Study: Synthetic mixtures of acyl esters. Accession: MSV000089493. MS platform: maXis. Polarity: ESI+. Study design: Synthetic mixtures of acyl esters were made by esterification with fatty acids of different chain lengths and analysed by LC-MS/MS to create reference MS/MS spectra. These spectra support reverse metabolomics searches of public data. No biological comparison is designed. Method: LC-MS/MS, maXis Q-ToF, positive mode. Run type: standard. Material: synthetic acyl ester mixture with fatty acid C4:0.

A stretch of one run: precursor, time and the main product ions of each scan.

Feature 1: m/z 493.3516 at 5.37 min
SMALL, ≤ 10 %: 153.1266, 324.2639, 353.2545, 404.3163, 405.3246, 491.3804 | LARGE, > 10 %: 323.2563, 351.2513, 352.2540, 493.3530

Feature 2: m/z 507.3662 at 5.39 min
SMALL, ≤ 10 %: 149.1310, 153.1282, 195.1361, 400.3270, 465.3172 | LARGE, > 10 %: 357.2777, 358.2836, 399.3267, 505.3849, 507.3646

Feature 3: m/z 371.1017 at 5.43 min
LARGE, > 10 %: 149.0447, 266.9990, 267.9989, 268.9824, 281.0500, 285.0108, 286.0094, 287.0087, 299.0607, 300.0616

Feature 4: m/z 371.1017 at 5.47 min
LARGE, > 10 %: 266.9988, 267.9968, 268.9799, 281.0503, 283.0319, 285.0095, 286.0123, 299.0606, 300.0634, 355.0700

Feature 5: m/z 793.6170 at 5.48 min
SMALL, ≤ 10 %: 341.1556, 357.2806, 379.2798, 399.3305, 400.3287, 423.3083, 451.3008 | LARGE, > 10 %: 437.3237, 438.3279, 479.3339

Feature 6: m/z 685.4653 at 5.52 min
SMALL, ≤ 10 %: 281.1725, 413.2643, 428.2855, 501.3174, 599.4202, 683.4805 | LARGE, > 10 %: 427.2839, 597.4133, 598.4142, 685.4663

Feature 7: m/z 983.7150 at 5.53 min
SMALL, ≤ 10 %: 538.3828 | LARGE, > 10 %: 477.3524, 479.3345, 480.3374, 523.3588, 525.3546, 537.3785, 613.4088, 614.4111, 615.4193

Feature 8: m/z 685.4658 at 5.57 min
SMALL, ≤ 10 %: 305.1350, 414.2705, 501.3214, 599.4186, 682.4467, 683.4602 | LARGE, > 10 %: 413.2646, 597.4136, 598.4163, 685.4648

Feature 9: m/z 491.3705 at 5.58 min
SMALL, ≤ 10 %: 196.1047, 317.2442, 321.2399, 322.2417, 406.3011, 451.3012 | LARGE, > 10 %: 195.0997, 405.2977, 489.3555, 491.3715

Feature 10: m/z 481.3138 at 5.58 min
SMALL, ≤ 10 %: 147.1152, 391.2814 | LARGE, > 10 %: 175.1477, 193.1615, 225.1109, 254.2485, 365.2685, 405.2986, 478.3474, 479.3391

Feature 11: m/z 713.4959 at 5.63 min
SMALL, ≤ 10 %: 153.1276, 337.2566, 411.3291, 414.2741, 711.4619 | LARGE, > 10 %: 413.2682, 501.3172, 625.4446, 626.4510, 713.4946

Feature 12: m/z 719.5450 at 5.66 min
LARGE, > 10 %: 227.1433, 319.2432, 337.2536, 338.2551, 355.2627, 369.2790, 370.2825, 577.4594, 595.4717, 596.4777

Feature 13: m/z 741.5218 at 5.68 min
LARGE, > 10 %: 267.1572, 355.0687, 355.2640, 409.2751, 465.3177, 497.3224, 565.3868, 566.3912, 653.4406, 654.4436

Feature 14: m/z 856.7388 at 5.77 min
SMALL, ≤ 10 %: 303.3053, 322.3188, 414.3453 | LARGE, > 10 %: 321.3157, 338.3423, 339.3456, 413.3416

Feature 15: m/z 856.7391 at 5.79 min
SMALL, ≤ 10 %: 303.3055, 322.3196, 414.3447 | LARGE, > 10 %: 321.3159, 338.3425, 339.3459, 413.3419

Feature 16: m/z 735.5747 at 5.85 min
LARGE, > 10 %: 319.2420, 337.2531, 340.3574, 341.3594, 355.2641, 369.2780, 379.2815, 609.4882, 610.4913, 611.4938

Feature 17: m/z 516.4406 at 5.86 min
SMALL, ≤ 10 %: 149.1339, 170.1547, 219.2104, 237.2223, 341.2843, 430.3967 | LARGE, > 10 %: 428.3889, 429.3935, 513.4139, 514.4155

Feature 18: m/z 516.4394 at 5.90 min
SMALL, ≤ 10 %: 170.1525, 177.1651, 181.1586, 225.0456, 237.2173, 255.2323, 365.2634 | LARGE, > 10 %: 428.3891, 513.4135, 514.4154

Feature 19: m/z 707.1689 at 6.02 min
SMALL, ≤ 10 %: 223.0639, 301.0614, 337.2535, 355.0706, 355.2646, 356.0706, 581.4547 | LARGE, > 10 %: 357.0683, 369.2794, 707.1688

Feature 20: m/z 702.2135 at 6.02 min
LARGE, > 10 %: 223.0639, 281.0512, 285.0093, 299.0621, 355.0705, 356.0710, 357.0682, 359.0290, 371.1017, 429.0893

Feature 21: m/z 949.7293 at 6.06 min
SMALL, ≤ 10 %: 365.2656, 466.3584, 509.3724 | LARGE, > 10 %: 465.3554, 507.3657, 508.3695

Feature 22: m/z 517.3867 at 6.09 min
LARGE, > 10 %: 149.1330, 150.1355, 167.1426, 205.1951, 223.2050, 224.2104, 241.2174, 242.2192, 321.2410, 433.3293

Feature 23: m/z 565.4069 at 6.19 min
SMALL, ≤ 10 %: 349.2360, 363.2516, 367.2454, 377.2643, 395.2764, 405.2994, 562.4153 | LARGE, > 10 %: 391.2841, 563.4274, 565.4078

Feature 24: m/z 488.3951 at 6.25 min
LARGE, > 10 %: 153.1278, 159.1175, 163.1479, 177.1631, 181.1638, 195.0995, 213.1769, 237.2225, 251.0920, 449.3253

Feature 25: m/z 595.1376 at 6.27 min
LARGE, > 10 %: 223.0639, 225.0435, 281.0515, 282.0521, 285.0109, 299.0624, 300.0632, 301.0600, 355.0705, 356.0715

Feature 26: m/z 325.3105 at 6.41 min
LARGE, > 10 %: 149.1336, 153.1268, 163.1470, 167.1441, 177.1648, 181.1575, 191.1793, 205.1963, 247.2422, 265.2543

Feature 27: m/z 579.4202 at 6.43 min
SMALL, ≤ 10 %: 353.2330, 452.3060 | LARGE, > 10 %: 265.1418, 266.1459, 282.2817, 391.2820, 405.2977, 451.3021, 576.4316, 577.4315

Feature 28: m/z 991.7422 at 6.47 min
SMALL, ≤ 10 %: 355.2632, 411.3276, 493.3538, 506.3880, 509.3705, 522.3867 | LARGE, > 10 %: 505.3866, 507.3659, 508.3703, 521.3812

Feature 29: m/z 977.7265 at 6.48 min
LARGE, > 10 %: 467.2249, 493.3514, 505.3877, 506.3961, 507.3648, 508.3733, 535.3984, 536.3986, 579.4259, 975.6688

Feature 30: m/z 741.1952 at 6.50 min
LARGE, > 10 %: 149.0450, 167.0554, 239.0952, 281.0514, 299.0622, 300.0629, 341.0179, 355.0705, 359.0288, 415.0369
